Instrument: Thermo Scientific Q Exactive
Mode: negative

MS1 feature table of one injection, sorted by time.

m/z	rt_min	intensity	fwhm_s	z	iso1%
344.098	9.53	4.6e5	6	1	18
215.067	9.53	1.7e5	5	-	-
177.040	9.53	1.3e5	7	-	-
206.030	9.53	1.2e5	6	-	-
185.022	9.53	3.0e5	6	-	-
236.973	9.53	2.0e5	6	-	-
130.051	9.53	1.8e5	2	-	-
286.141	9.53	1.2e5	6	-	-
173.081	9.54	4.2e5	6	1	11
116.035	9.54	4.1e5	9	-	-
317.048	9.54	3.4e5	7	-	-
313.086	9.54	1.5e5	6	-	-
203.067	9.54	1.2e5	5	-	-
144.030	9.54	8.6e5	10	1	7
338.048	9.54	5.8e5	6	1	21
261.028	9.54	4.9e5	6	1	7
158.020	9.54	4.0e5	6	-	-
101.061	9.54	3.5e5	5	-	-
99.045	9.54	2.7e5	6	-	-
145.050	9.54	1.8e5	5	-	-
122.033	9.54	1.6e5	369	-	-
259.119	9.54	1.6e5	6	1	23
527.133	9.54	1.3e5	6	-	-
221.066	9.55	3.3e5	6	-	-
139.051	9.55	2.8e5	7	-	-
294.094	9.55	1.9e5	7	-	-
217.083	9.55	1.4e5	6	-	-
175.024	9.55	5.3e5	7	-	-
279.094	9.55	2.8e5	6	-	-
196.072	9.55	2.6e5	6	-	-
250.068	9.55	2.3e5	6	-	-
342.083	9.55	2.1e5	6	1	29
319.094	9.55	1.6e5	6	-	-
105.019	9.55	1.2e5	8	-	-
242.078	9.56	4.3e5	33	-	-
126.019	9.56	3.6e5	9	-	-
173.093	9.56	3.5e5	7	-	-
83.025	9.56	3.2e5	1	-	-
475.189	9.56	2.0e5	5	-	-
306.040	9.56	2.0e5	6	-	-
238.089	9.56	1.4e5	5	-	-
132.867	9.56	1.4e5	26	-	-
112.040	9.56	1.3e5	12	-	-
575.142	9.56	1.1e5	5	-	-
305.045	9.56	8.9e5	6	1	13
158.939	9.56	2.7e5	12	-	-
181.029	9.56	2.4e5	6	-	-
497.171	9.56	2.2e5	6	-	-
171.066	9.56	1.3e5	8	-	-
85.999	9.57	5.2e5	3	-	-
322.069	9.57	4.6e5	8	1	10
165.019	9.57	2.7e5	7	-	-
259.073	9.57	1.9e5	7	-	-
130.051	9.57	1.4e5	2	-	-
436.969	9.57	1.2e5	3	-	-
199.969	9.57	5.4e5	7	-	-
295.050	9.58	3.1e5	9	-	-
132.091	9.58	8.1e5	54	1	7
254.015	9.59	4.8e5	46	1	8
297.046	9.59	1.2e5	9	-	-
131.084	9.59	6.7e5	56	1	9
132.900	9.59	3.2e5	10	-	-
131.138	9.59	1.7e5	10	-	-
105.989	9.61	4.4e5	2	-	-
137.892	9.61	2.2e5	9	-	-
96.960	9.61	1.5e5	14	-	-
153.868	9.61	1.3e5	10	-	-
135.894	9.62	7.1e5	10	-	-
76.970	9.62	2.3e5	42	-	-
194.905	9.62	2.2e5	10	-	-
117.928	9.62	1.6e5	13	-	-
221.990	9.62	6.8e5	11	1	7
99.926	9.62	1.6e5	11	-	-
343.053	9.63	6.2e5	11	-	-
73.029	9.63	5.0e5	7	-	-
92.928	9.63	3.3e5	3	-	-
87.045	9.63	2.9e5	44	-	-
116.972	9.63	2.7e5	3	-	-
94.925	9.63	2.0e5	3	-	-
105.989	9.63	4.1e5	2	-	-
170.079	9.63	1.3e5	29	-	-
85.999	9.64	4.8e5	4	-	-
119.035	9.64	1.5e5	2	-	-
255.233	9.66	6.3e5	304	1	20
119.947	9.66	4.4e5	5	-	-
283.264	9.66	4.0e5	213	-	-
119.035	9.66	1.6e5	5	-	-
115.076	9.68	2.8e5	118	-	-
156.001	9.68	1.6e5	79	-	-
329.152	9.68	1.1e5	34	-	-
73.029	9.69	4.9e5	5	1	6
92.928	9.69	4.2e5	4	-	-
182.930	9.69	2.2e5	26	1	16
94.925	9.70	3.0e5	4	-	-
131.043	9.70	1.1e5	8	-	-
101.024	9.71	2.5e5	10	-	-
101.061	9.71	3.2e5	3	1	8
208.934	9.71	2.5e5	29	-	-
210.931	9.72	1.1e5	28	-	-
116.972	9.73	2.7e5	27	-	-
131.139	9.73	1.3e5	6	-	-
115.040	9.76	3.6e5	2	-	-
128.035	9.76	2.5e5	8	-	-
73.029	9.76	5.0e5	3	-	-
94.925	9.76	3.3e5	19	-	-
87.045	9.76	2.4e5	4	-	-
130.051	9.76	1.1e5	5	-	-
173.056	9.79	2.1e5	7	-	-
86.024	9.81	1.4e5	183	-	-
135.030	9.83	2.0e5	26	-	-
350.109	9.83	1.2e5	29	-	-
92.928	9.85	4.7e5	17	-	-
115.040	9.86	3.5e5	6	-	-
119.035	9.86	1.2e5	23	-	-
115.040	9.89	3.2e5	1	-	-
119.947	9.91	5.6e5	23	-	-
282.084	9.91	3.3e5	32	-	-
121.944	9.91	2.0e5	26	-	-
106.041	9.91	1.6e5	1	-	-
128.035	9.93	2.3e5	30	-	-
115.040	9.94	3.4e5	4	-	-
101.024	9.95	2.4e5	22	-	-
115.040	9.96	3.3e5	2	-	-
92.928	9.99	3.6e5	4	-	-
87.045	10.00	2.7e5	13	-	-
211.946	10.01	2.2e5	28	-	-
106.041	10.02	2.6e5	2	-	-
115.040	10.03	3.5e5	3	-	-
210.949	10.05	2.1e5	27	-	-
115.040	10.06	3.6e5	3	-	-
181.966	10.06	3.7e5	13	-	-
355.981	10.06	1.1e5	7	-	-
235.953	10.07	2.8e5	33	-	-
183.963	10.07	1.5e5	9	-	-
328.962	10.08	1.1e5	7	-	-
73.029	10.08	5.1e5	106	-	-
278.000	10.08	1.2e5	23	-	-
131.139	10.09	1.1e5	6	-	-
418.000	10.10	1.9e5	9	-	-
543.014	10.11	1.1e5	9	-	-
286.978	10.12	1.4e5	25	-	-
115.040	10.13	3.7e5	7	-	-
124.050	10.14	3.4e5	4	-	-
145.050	10.15	1.2e5	17	-	-
499.050	10.16	2.0e5	10	-	-
521.032	10.16	1.8e5	9	-	-
272.999	10.16	1.4e5	21	-	-
106.981	10.16	1.4e5	37	-	-
156.990	10.17	3.6e5	7	-	-
123.965	10.17	2.4e5	4	-	-
128.071	10.17	1.5e5	48	-	-
124.051	10.17	6.4e5	5	-	-
123.962	10.17	4.9e5	2	-	-
87.045	10.17	2.3e5	4	-	-
277.083	10.17	1.4e5	14	-	-
187.003	10.19	2.0e5	34	-	-
356.171	10.20	1.5e5	79	-	-
101.024	10.20	2.4e5	6	-	-
305.045	10.20	1.4e5	22	-	-
251.017	10.20	1.4e5	21	-	-
143.107	10.21	3.6e5	262	-	-
283.078	10.21	1.7e5	33	-	-
115.040	10.24	3.5e5	4	-	-
124.051	10.25	6.7e5	2	-	-
125.007	10.25	4.1e5	32	-	-
247.166	10.25	2.0e5	13	-	-
125.004	10.25	1.8e5	36	-	-
126.011	10.26	3.0e5	36	-	-
130.134	10.29	9.1e5	7	-	-
87.020	10.30	1.2e5	10	-	-
101.061	10.30	3.4e5	109	-	-
157.123	10.31	4.7e5	222	-	-
123.963	10.32	6.1e5	10	-	-
123.964	10.35	3.0e5	3	-	-
130.041	10.38	4.1e5	2	-	-
149.047	10.39	2.7e5	56	-	-
150.039	10.39	2.2e5	59	-	-
186.103	10.41	3.4e5	240	-	-
130.135	10.42	5.6e5	6	-	-
124.051	10.43	5.0e5	2	-	-
123.963	10.46	4.5e5	2	-	-
130.040	10.46	3.8e5	2	-	-
124.051	10.49	4.7e5	3	-	-
124.984	10.49	1.4e5	8	-	-
130.038	10.50	2.4e5	2	-	-
123.963	10.51	4.4e5	4	-	-
124.052	10.55	4.2e5	7	-	-
130.135	10.55	2.7e5	9	-	-
124.050	10.56	2.2e5	2	-	-
87.020	10.56	1.6e5	24	-	-
140.035	10.60	1.4e5	18	-	-
130.039	10.61	1.8e5	7	-	-
130.133	10.61	1.7e5	4	-	-
106.041	10.62	1.7e5	1	-	-
241.086	10.72	2.0e5	41	-	-
278.160	10.72	1.2e5	5	1	13
130.136	10.73	1.1e5	4	-	-
123.963	10.75	3.2e5	1	-	-
102.056	10.78	1.8e5	41	-	-
152.048	10.80	1.8e5	40	-	-
123.963	10.81	3.0e5	12	-	-
124.051	10.81	3.1e5	7	-	-
140.964	10.87	1.2e5	9	-	-
141.071	10.89	1.2e5	12	-	-
515.680	10.89	1.1e5	33	-	-
538.166	10.90	1.1e5	19	-	-
537.664	10.92	1.9e5	23	-	-
116.111	11.01	1.5e5	6	-	-
141.070	11.01	1.3e5	6	-	-
180.143	11.01	1.1e5	6	-	-
123.964	11.02	1.4e5	3	-	-
123.963	11.04	1.9e5	4	-	-
140.963	11.04	1.4e5	9	-	-
179.988	11.04	1.2e5	9	-	-
124.052	11.05	1.9e5	3	-	-
163.040	11.07	1.4e5	56	-	-
514.672	11.07	1.5e5	31	-	-
262.069	11.08	2.5e5	33	-	-
327.063	11.08	1.4e5	37	-	-
141.069	11.10	1.3e5	6	-	-
525.664	11.11	3.4e5	28	2	48
209.949	11.16	3.5e5	16	1	11
119.947	11.16	2.4e5	26	-	-
180.143	11.16	1.1e5	6	-	-
116.031	11.18	2.5e5	9	-	-
123.989	11.18	1.1e5	30	-	-
93.034	11.19	1.1e5	79	-	-
116.111	11.20	2.6e5	5	-	-
124.051	11.20	2.3e5	5	-	-
141.070	11.20	1.4e5	7	-	-
116.112	11.21	2.5e5	5	-	-
116.032	11.24	2.8e5	3	-	-
123.963	11.24	2.3e5	3	-	-
235.953	11.24	3.6e5	22	-	-
225.015	11.24	2.5e5	26	1	10
208.934	11.24	1.5e5	12	-	-
200.023	11.24	1.3e5	5	-	-
278.000	11.24	1.3e5	35	-	-
524.656	11.27	3.1e5	21	-	-
502.166	11.27	1.3e5	22	-	-
124.984	11.27	1.5e5	28	-	-
501.664	11.29	2.6e5	25	1	17
116.032	11.30	3.1e5	4	-	-
123.963	11.30	2.4e5	4	-	-
525.158	11.31	1.4e5	20	-	-
513.664	11.32	1.6e5	23	-	-
116.112	11.33	3.3e5	6	-	-
116.033	11.33	2.2e5	1	-	-
183.004	11.34	1.2e5	66	-	-
116.032	11.35	3.8e5	7	-	-
123.963	11.35	2.7e5	4	-	-
116.111	11.38	3.6e5	3	-	-
125.900	11.38	1.3e5	11	-	-
418.000	11.38	1.7e5	33	-	-
210.999	11.39	1.5e5	47	-	-
141.070	11.40	1.6e5	5	-	-
116.033	11.42	2.3e5	2	-	-
116.112	11.44	4.1e5	5	-	-
124.052	11.44	2.8e5	4	-	-
141.071	11.46	1.6e5	5	-	-
127.001	11.46	1.1e5	56	-	-
124.052	11.48	2.7e5	2	-	-
143.021	11.48	1.2e5	52	-	-
156.990	11.48	7.8e5	69	1	5
140.963	11.48	1.7e5	2	-	-
125.900	11.49	1.5e5	5	-	-
142.020	11.50	5.9e5	62	-	-
124.051	11.52	4.1e5	4	-	-
352.121	11.52	3.3e5	6	-	-
141.070	11.52	1.7e5	4	-	-
290.102	11.52	2.1e5	6	1	11
125.900	11.53	1.5e5	3	-	-
116.031	11.53	5.7e5	4	-	-
123.962	11.53	4.2e5	6	-	-
258.083	11.53	1.2e5	15	-	-
223.020	11.55	1.4e5	41	-	-
203.023	11.56	4.2e5	25	1	8
198.074	11.56	6.2e5	23	-	-
132.867	11.56	1.5e5	25	-	-
263.068	11.56	1.1e5	11	-	-
218.006	11.57	1.2e5	22	-	-
202.026	11.58	3.0e5	24	1	21
116.034	11.58	2.5e5	2	-	-
123.964	11.58	6.3e5	3	-	-
140.964	11.59	1.5e5	5	-	-
141.071	11.59	1.4e5	4	-	-
116.112	11.60	6.1e5	2	-	-
123.902	11.60	4.3e5	49	-	-
125.900	11.60	1.9e5	5	-	-
322.069	11.60	1.2e5	2	-	-
101.024	11.60	3.0e5	82	-	-
145.025	11.60	1.9e5	6	-	-
384.087	11.60	1.8e5	2	-	-
106.041	11.60	1.5e5	2	-	-
174.992	11.60	1.4e5	20	-	-
124.049	11.61	3.5e5	2	-	-
158.020	11.61	1.8e5	6	-	-
146.045	11.62	6.3e5	5	1	6
196.061	11.62	3.7e5	8	1	10
148.007	11.62	1.8e5	5	-	-
250.068	11.62	1.3e5	4	-	-
127.006	11.62	1.3e5	2	-	-
485.633	11.62	1.2e5	16	2	57
356.113	11.62	1.1e5	5	-	-
144.030	11.63	4.5e5	7	-	-
115.040	11.63	4.5e5	101	1	10
199.969	11.63	3.8e5	8	-	-
196.072	11.63	1.8e5	5	-	-
139.051	11.63	1.6e5	6	-	-
171.102	11.63	1.5e5	252	-	-
116.111	11.63	8.4e5	3	-	-
116.035	11.63	5.0e5	3	-	-
261.028	11.63	2.3e5	5	-	-
462.058	11.63	2.3e5	5	-	-
126.019	11.63	1.7e5	7	-	-
88.004	11.63	1.6e5	26	-	-
125.899	11.63	1.6e5	2	-	-
362.106	11.64	9.5e5	6	1	11
92.034	11.64	3.5e5	2	-	-
485.085	11.64	1.2e5	5	-	-
105.019	11.64	1.2e5	8	-	-
129.056	11.65	2.7e5	317	-	-
499.051	11.66	7.2e5	6	1	13
117.069	11.66	2.7e5	15	-	-
105.038	11.66	2.1e5	3	-	-
221.066	11.66	2.1e5	5	-	-
279.094	11.66	1.6e5	6	-	-
125.004	11.67	6.4e5	5	-	-
206.010	11.67	5.0e5	22	1	6
106.981	11.67	3.9e5	6	-	-
624.065	11.67	2.9e5	6	1	24
749.080	11.67	2.1e5	6	-	-
173.093	11.67	2.1e5	6	-	-
341.113	11.67	1.8e5	5	-	-
125.900	11.67	1.3e5	3	-	-
374.036	11.67	1.1e5	6	-	-
81.953	11.67	2.5e5	6	-	-
112.040	11.67	1.7e5	8	-	-
357.109	11.67	1.1e5	13	-	-
874.094	11.68	1.6e5	5	1	33
114.936	11.68	1.7e5	28	-	-
259.039	11.69	1.3e5	5	-	-
116.030	11.70	7.6e5	4	-	-
125.900	11.71	1.2e5	4	-	-
124.049	11.71	4.0e5	2	-	-
521.032	11.71	2.1e5	9	-	-
423.175	11.71	1.5e5	8	-	-
116.112	11.73	7.8e5	2	1	5
418.000	11.74	1.5e5	4	-	-
167.013	11.74	1.4e5	13	-	-
212.059	11.74	1.2e5	10	-	-
124.050	11.75	2.3e5	4	-	-
208.985	11.75	5.4e5	5	-	-
181.966	11.76	4.2e5	5	-	-
136.891	11.76	3.7e5	1	-	-
135.971	11.76	3.1e5	33	-	-
92.928	11.76	2.6e5	15	-	-
94.925	11.76	2.2e5	4	-	-
96.969	11.76	1.7e5	1	-	-
183.963	11.76	1.6e5	5	-	-
135.894	11.76	1.3e5	3	-	-
226.996	11.76	1.2e5	2	-	-
378.149	11.77	3.5e5	46	-	-
90.019	11.78	3.2e5	4	-	-
121.972	11.79	1.4e5	19	-	-
301.152	11.79	1.1e5	15	-	-
136.051	11.79	5.2e5	5	-	-
220.951	11.79	1.2e5	4	-	-
292.061	11.81	2.7e5	9	-	-
223.056	11.83	2.5e5	3	-	-
184.993	11.83	2.0e5	4	-	-
220.945	11.83	1.8e5	4	-	-
173.056	11.85	2.3e5	9	-	-
247.947	11.85	1.3e5	8	-	-
220.948	11.86	3.3e5	7	-	-
184.996	11.86	3.1e5	6	-	-
100.030	11.86	2.4e5	6	-	-
122.976	11.87	5.3e5	22	-	-
116.972	11.87	2.8e5	10	-	-
101.061	11.87	2.8e5	6	-	-
227.067	11.87	2.7e5	18	-	-
518.101	11.87	1.8e5	7	-	-
182.971	11.87	1.7e5	18	-	-
116.112	11.87	2.6e5	5	-	-
171.066	11.87	1.4e5	12	-	-
184.994	11.88	3.4e5	1	-	-
220.945	11.88	3.4e5	1	-	-
185.154	11.88	3.2e5	7	-	-
221.155	11.88	2.9e5	5	-	-
167.021	11.88	2.9e5	12	-	-
116.034	11.90	1.8e5	12	-	-
306.040	11.91	5.4e5	6	-	-
148.051	11.91	2.4e5	7	-	-
366.150	11.91	1.7e5	22	-	-
113.024	11.91	1.5e5	13	-	-
220.946	11.91	3.6e5	3	-	-
247.945	11.91	1.2e5	1	-	-
74.999	11.92	2.6e5	9	-	-
124.991	11.92	1.5e5	26	-	-
221.161	11.93	1.9e5	4	-	-
